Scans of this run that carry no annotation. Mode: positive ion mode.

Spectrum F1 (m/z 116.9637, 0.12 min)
(70.066, 100)
(71.069, 19)

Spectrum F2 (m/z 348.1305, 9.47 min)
(132.045, 10)
(244.108, 14)
(330.120, 100)
(331.123, 3)
(348.130, 75)

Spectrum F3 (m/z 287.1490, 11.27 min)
(69.071, 62)
(70.066, 100)
(81.071, 58)
(95.050, 69)
(95.086, 64)
(107.086, 61)
(111.117, 67)
(121.102, 73)
(125.060, 89)
(143.071, 63)
(145.102, 83)
(163.112, 59)
(187.112, 100)
(191.107, 95)
(205.123, 99)
(209.118, 61)
(270.149, 84)
(274.039, 82)

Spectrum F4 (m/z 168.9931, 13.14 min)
(65.039, 1)
(92.050, 2)
(109.011, 1)
(109.065, 1)
(124.022, 2)
(135.014, 2)
(136.023, 1)
(137.026, 1)
(168.996, 100)

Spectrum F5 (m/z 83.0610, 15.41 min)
(53.989, 2)
(53.999, 2)
(55.055, 100)
(69.916, 2)
(83.061, 28)

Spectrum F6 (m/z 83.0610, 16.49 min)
(52.015, 2)
(55.055, 100)
(83.061, 22)

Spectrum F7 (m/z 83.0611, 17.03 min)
(51.075, 3)
(55.055, 100)
(83.061, 25)

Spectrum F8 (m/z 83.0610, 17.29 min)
(55.055, 100)
(83.061, 23)

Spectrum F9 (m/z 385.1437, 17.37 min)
(124.076, 11)
(180.102, 100)
(181.106, 2)
(303.171, 12)

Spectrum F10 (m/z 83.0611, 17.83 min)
(55.055, 100)
(58.015, 4)
(83.061, 30)

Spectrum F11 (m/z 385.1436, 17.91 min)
(124.076, 10)
(180.102, 100)
(181.105, 2)
(303.171, 12)

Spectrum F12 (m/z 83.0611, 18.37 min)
(55.055, 100)
(63.974, 6)
(67.885, 6)
(74.097, 7)
(83.061, 28)

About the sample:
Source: Mus musculus
Mass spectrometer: Q-Exactive
Study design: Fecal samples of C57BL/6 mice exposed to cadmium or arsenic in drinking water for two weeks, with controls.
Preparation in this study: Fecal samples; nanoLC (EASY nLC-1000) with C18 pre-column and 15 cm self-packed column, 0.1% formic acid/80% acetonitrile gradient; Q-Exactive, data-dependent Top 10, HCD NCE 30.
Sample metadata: method: nanoLC Q-Exactive positive DDA; medium: drinking water; strain: C57BL/6; time: 2 weeks exposure; material: feces
Study: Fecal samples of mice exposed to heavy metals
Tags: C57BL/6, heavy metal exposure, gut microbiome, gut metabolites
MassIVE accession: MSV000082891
